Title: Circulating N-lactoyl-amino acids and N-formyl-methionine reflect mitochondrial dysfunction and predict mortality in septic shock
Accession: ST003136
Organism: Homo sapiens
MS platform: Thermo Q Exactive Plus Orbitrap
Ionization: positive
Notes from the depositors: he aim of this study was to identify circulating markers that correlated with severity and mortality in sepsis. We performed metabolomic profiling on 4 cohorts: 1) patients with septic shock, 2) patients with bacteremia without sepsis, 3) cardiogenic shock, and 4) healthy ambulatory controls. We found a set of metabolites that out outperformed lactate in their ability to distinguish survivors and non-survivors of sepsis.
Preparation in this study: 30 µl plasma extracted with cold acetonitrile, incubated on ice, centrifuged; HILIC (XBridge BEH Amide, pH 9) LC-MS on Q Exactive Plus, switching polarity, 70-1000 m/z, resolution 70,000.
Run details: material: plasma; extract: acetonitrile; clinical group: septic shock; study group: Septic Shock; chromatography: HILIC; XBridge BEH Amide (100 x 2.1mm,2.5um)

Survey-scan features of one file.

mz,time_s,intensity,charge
430.197,246,7.8e4,-
156.102,246,7.3e4,-
753.793,246,6.3e4,-
280.121,247,9.8e5,1
167.083,247,9.7e5,-
190.086,247,8.1e5,1
666.390,247,7.0e5,1
364.225,247,6.1e5,2
302.103,247,6.0e5,1
198.062,247,4.2e5,-
207.113,247,3.7e5,-
406.235,247,3.6e5,2
758.569,247,3.6e5,-
710.415,247,2.7e5,-
428.248,247,2.6e5,2
148.076,247,2.0e5,-
102.046,247,2.0e5,-
617.330,247,1.8e5,-
318.077,247,1.5e5,-
783.572,247,1.4e5,-
400.171,247,1.4e5,-
450.262,247,1.4e5,-
659.328,247,1.4e5,-
105.070,247,1.3e5,-
796.813,247,1.1e5,-
104.062,247,7.9e4,-
808.581,247,7.2e4,-
622.364,249,1.1e6,1
136.076,249,9.9e5,1
593.333,249,7.4e5,1
74.071,249,5.7e5,-
247.048,249,5.4e5,1
85.028,249,3.3e5,-
77.038,249,2.8e5,-
384.222,249,2.6e5,2
706.384,249,2.4e5,-
275.123,249,2.3e5,-
760.583,249,2.3e5,-
163.086,249,2.1e5,-
234.167,249,2.1e5,-
343.087,249,2.0e5,-
174.055,249,1.7e5,-
183.076,249,1.7e5,-
220.044,249,1.5e5,-
273.127,249,1.4e5,-
365.069,249,1.4e5,-
397.111,249,1.4e5,-
236.170,249,1.4e5,-
191.085,249,1.3e5,-
381.043,249,1.2e5,-
119.073,249,1.1e5,-
367.065,249,1.1e5,-
750.410,249,1.1e5,-
297.105,249,1.1e5,-
440.117,249,1.0e5,-
765.332,249,9.8e4,-
147.063,249,8.8e4,-
787.602,249,8.7e4,-
170.092,249,8.4e4,-
99.066,249,7.6e4,-
470.095,249,6.5e4,-
200.139,249,6.3e4,-
253.056,250,6.0e5,-
319.069,250,5.2e5,-
130.050,250,4.3e5,-
220.064,250,3.5e5,-
662.359,250,3.3e5,1
339.166,250,2.7e5,-
254.059,250,2.6e5,-
432.142,250,1.7e5,-
173.081,250,1.4e5,-
646.415,250,1.3e5,-
242.045,250,1.2e5,-
206.045,250,1.2e5,-
290.134,250,1.0e5,-
371.123,250,9.3e4,-
627.337,250,7.7e4,-
495.241,250,7.5e4,-
147.076,250,7.3e4,-
345.084,250,7.2e4,-
154.061,251,1.2e6,-
618.333,251,4.3e5,1
446.180,251,4.3e5,-
591.317,251,4.0e5,1
115.075,251,3.5e5,-
300.137,251,3.1e5,-
296.149,251,2.5e5,-
430.091,251,1.4e5,-
477.213,251,1.2e5,-
228.026,251,9.7e4,-
202.107,251,7.8e4,-
97.065,251,5.9e4,-
303.084,252,1.1e6,1
149.023,252,7.2e5,-
268.090,252,6.2e5,-
451.136,252,3.7e5,1
167.034,252,2.8e5,-
154.050,252,2.4e5,-
284.064,252,2.0e5,-
281.102,252,1.8e5,-
466.087,252,1.7e5,-
319.058,252,1.5e5,-
133.086,252,1.2e5,-
135.003,252,1.1e5,-
153.066,252,1.0e5,-
268.008,252,9.1e4,-
256.147,252,8.6e4,-
260.075,252,7.5e4,-
226.082,252,6.5e4,-
309.142,252,6.5e4,-
304.161,253,1.0e6,1
287.160,253,3.3e5,-
326.146,253,3.3e5,-
574.306,253,2.8e5,-
344.194,253,2.3e5,-
414.094,253,2.0e5,-
530.280,253,1.8e5,-
325.150,253,1.6e5,-
786.599,253,1.4e5,-
247.105,253,1.4e5,-
173.092,253,1.4e5,-
325.066,253,1.3e5,-
223.021,253,1.2e5,-
82.945,253,1.0e5,-
256.118,253,9.4e4,-
761.587,253,8.9e4,-
164.070,253,8.7e4,-
132.121,253,7.9e4,-
416.092,253,6.2e4,-
340.102,254,8.6e5,1
305.186,254,7.2e5,1
176.066,254,6.4e5,-
362.084,254,5.4e5,-
502.117,254,4.5e5,-
471.197,254,3.3e5,-
407.188,254,2.5e5,-
782.568,254,2.3e5,-
173.128,254,2.2e5,-
331.143,254,2.0e5,-
160.097,254,1.8e5,-
217.068,254,1.6e5,-
759.572,254,1.4e5,-
784.581,254,1.1e5,-
311.146,254,1.1e5,-
172.119,254,1.0e5,-
341.180,254,9.7e4,-
191.081,254,9.7e4,-
520.128,254,9.4e4,-
451.214,254,9.2e4,-
693.333,254,8.0e4,-
136.062,254,7.2e4,-
643.332,254,6.5e4,-
203.139,254,6.5e4,-
358.207,256,7.4e5,1
103.050,256,6.5e5,-
363.162,256,2.4e5,-
810.599,256,1.4e5,1
188.092,256,1.3e5,-
176.139,256,9.7e4,-
161.092,256,9.3e4,-
589.300,256,6.6e4,-
235.092,257,6.0e5,-
314.180,257,5.8e5,-
563.245,257,4.2e5,1
150.077,257,3.9e5,-
344.137,257,3.0e5,-
672.358,257,2.6e5,1
146.118,257,2.5e5,-
204.123,257,2.5e5,-
319.136,257,1.9e5,-
455.013,257,1.8e5,-
184.064,257,1.7e5,-
371.074,257,1.5e5,-
349.092,257,1.5e5,-
458.205,257,1.4e5,-
446.120,257,1.1e5,-
486.254,257,9.1e4,-
266.105,257,7.9e4,-
315.033,257,7.0e4,-
75.031,257,6.4e4,-
433.031,258,6.8e5,1
176.029,258,3.0e5,-
90.055,258,2.2e5,-
297.154,258,1.9e5,-
132.066,258,1.8e5,-
137.068,258,1.8e5,-
283.032,258,1.5e5,-
306.137,258,1.2e5,-
286.114,258,1.0e5,-
217.082,258,1.0e5,-
181.097,258,8.8e4,-
117.114,258,6.9e4,-
582.126,259,8.6e5,1
240.084,259,4.8e5,-
558.290,259,4.7e5,1
200.092,259,4.6e5,-
604.108,259,2.6e5,-
289.040,259,2.0e5,-
347.221,259,1.9e5,1
372.104,259,1.5e5,-
230.139,259,1.1e5,-
369.129,259,1.0e5,-
196.060,259,1.0e5,-
223.107,259,9.9e4,-
559.265,259,7.2e4,-
286.060,259,7.0e4,-
260.124,259,6.7e4,-
620.069,259,6.5e4,-
618.385,259,6.5e4,-
256.015,259,6.1e4,-
174.112,259,6.0e4,-
253.128,260,1.1e6,1
396.043,260,8.5e5,1
270.154,260,8.4e5,-
598.088,260,6.1e5,1
519.088,260,5.2e5,1
245.077,260,4.3e5,-
263.139,260,3.6e5,-
275.110,260,3.5e5,-
561.072,260,2.7e5,1
374.035,260,2.4e5,-
203.116,260,1.6e5,-
224.100,260,1.5e5,-
209.055,260,1.3e5,-
324.058,260,1.3e5,-
210.021,260,1.2e5,-
504.185,260,1.1e5,-
167.027,260,9.1e4,-
368.048,260,8.5e4,-
156.022,260,7.3e4,-
158.129,260,7.1e4,-
352.053,260,6.5e4,-
192.102,260,6.3e4,-
467.177,260,6.2e4,-
302.196,262,8.7e5,1
276.180,262,8.0e5,1
142.086,262,6.8e5,-
126.012,262,1.7e5,-
244.064,262,1.4e5,-
448.136,262,1.3e5,-
546.254,262,1.2e5,-
184.528,262,9.9e4,-
168.077,262,6.6e4,-
70.065,262,5.9e4,-
289.060,263,3.6e5,-
258.072,263,1.3e5,-
170.056,263,1.2e5,-
434.044,263,7.5e4,-
615.373,263,6.1e4,1
174.124,263,5.9e4,-
304.161,264,1.0e6,1
231.084,264,7.3e5,-
159.113,264,2.7e5,-
247.105,264,2.4e5,-
226.128,264,2.3e5,-
223.052,264,2.3e5,-
163.096,264,1.7e5,-
141.010,264,1.7e5,-
432.047,264,1.3e5,-
134.118,264,1.1e5,-
632.400,264,8.8e4,-
637.355,264,8.7e4,-
543.280,264,8.2e4,-
225.048,264,7.7e4,-
244.092,264,6.8e4,-
100.076,265,5.9e5,-
284.064,265,5.8e5,1
165.013,265,2.5e5,-
152.070,265,2.1e5,-
321.181,265,2.1e5,-
258.089,265,2.0e5,-
218.102,265,1.9e5,-
160.097,265,1.7e5,-
349.196,265,1.5e5,-
140.037,265,1.4e5,-
305.086,265,1.3e5,-
89.035,265,1.2e5,-
340.196,265,1.1e5,-
124.076,265,1.1e5,-
135.044,265,1.0e5,-
277.089,265,9.4e4,-
610.359,265,9.2e4,1
274.165,265,8.6e4,-
481.217,265,8.4e4,-
327.068,265,8.0e4,-
483.172,265,7.2e4,-
350.082,265,7.0e4,-
256.058,265,6.9e4,-
243.134,265,6.2e4,-
237.087,265,6.1e4,-
199.063,266,9.5e5,1
438.092,266,5.0e5,1
221.092,266,2.5e5,-
171.113,266,2.4e5,-
197.078,266,1.9e5,-
465.135,266,1.6e5,-
677.338,266,1.6e5,1
348.238,266,1.5e5,-
279.134,266,1.4e5,-
172.083,266,1.2e5,-
460.074,266,1.1e5,-
194.065,266,1.0e5,-
198.076,266,9.8e4,-
345.103,266,9.3e4,-
228.994,266,8.5e4,-
301.116,266,7.3e4,-
454.066,266,7.0e4,-
211.094,266,6.9e4,-
221.045,268,6.0e5,-
176.066,268,5.5e5,1
215.102,268,5.3e5,1
507.147,268,3.9e5,1
182.081,268,3.1e5,-
158.081,268,2.8e5,-
156.065,268,2.7e5,-
275.123,268,2.2e5,-
616.259,268,2.1e5,-
188.128,268,2.0e5,-
261.144,268,1.5e5,-
475.247,268,1.2e5,-
254.084,268,1.1e5,-
297.105,268,1.0e5,-
234.024,268,1.0e5,-
257.113,268,9.1e4,-
127.050,268,8.5e4,-
176.092,268,8.4e4,-
115.075,268,7.5e4,-
82.065,268,6.8e4,-
186.112,269,7.8e5,-
172.097,269,6.3e5,-
72.081,269,6.0e5,-
148.097,269,5.8e5,-
188.176,269,3.8e5,-
353.191,269,3.0e5,-
80.948,269,2.4e5,-
164.070,269,2.3e5,-
157.072,269,2.0e5,-
126.055,269,1.9e5,-
122.063,269,1.8e5,-
504.185,269,1.7e5,-
174.076,269,1.1e5,-
82.945,269,1.0e5,-
179.054,269,9.6e4,-
242.113,269,9.6e4,-
324.080,269,8.4e4,-
448.113,269,8.4e4,-
198.974,269,8.2e4,-
330.060,269,7.6e4,-
73.076,269,6.9e4,-
155.081,269,6.7e4,-
529.128,269,6.4e4,-
170.081,269,6.2e4,-
129.102,270,1.1e6,1
192.123,270,4.5e5,-
162.076,270,3.2e5,-
206.040,270,3.2e5,-
120.066,270,1.0e5,-
346.173,270,8.9e4,-
151.084,270,8.7e4,-
492.143,270,6.1e4,-
128.071,271,1.1e6,1
418.126,271,8.1e5,1
175.058,271,7.4e5,-
185.027,271,6.8e5,1
162.112,271,6.2e5,-
186.076,271,5.1e5,-
102.055,271,4.6e5,-
277.176,271,3.3e5,-
184.058,271,2.7e5,-
144.066,271,2.4e5,-
74.071,271,2.2e5,-
465.169,271,1.9e5,-
346.222,271,1.7e5,-
165.076,271,1.3e5,-
284.020,271,1.2e5,-
440.108,271,1.2e5,-
359.124,271,1.1e5,-
470.095,271,1.1e5,-
121.040,271,9.0e4,-
321.078,271,8.9e4,-
87.044,271,7.4e4,-
136.048,271,6.9e4,-
260.053,272,1.1e6,1
114.055,272,9.8e5,-
262.038,272,7.5e5,1
222.097,272,7.2e5,1
132.066,272,6.3e5,-
187.058,272,5.5e5,-
204.044,272,3.0e5,-
154.047,272,2.9e5,-
306.002,272,2.8e5,-
239.100,272,2.0e5,-
506.202,272,1.9e5,-
215.064,272,1.7e5,-
188.049,272,1.6e5,-
184.037,272,1.6e5,-
127.086,272,1.2e5,-
283.140,272,1.0e5,-
137.071,272,1.0e5,-
548.233,272,1.0e5,-
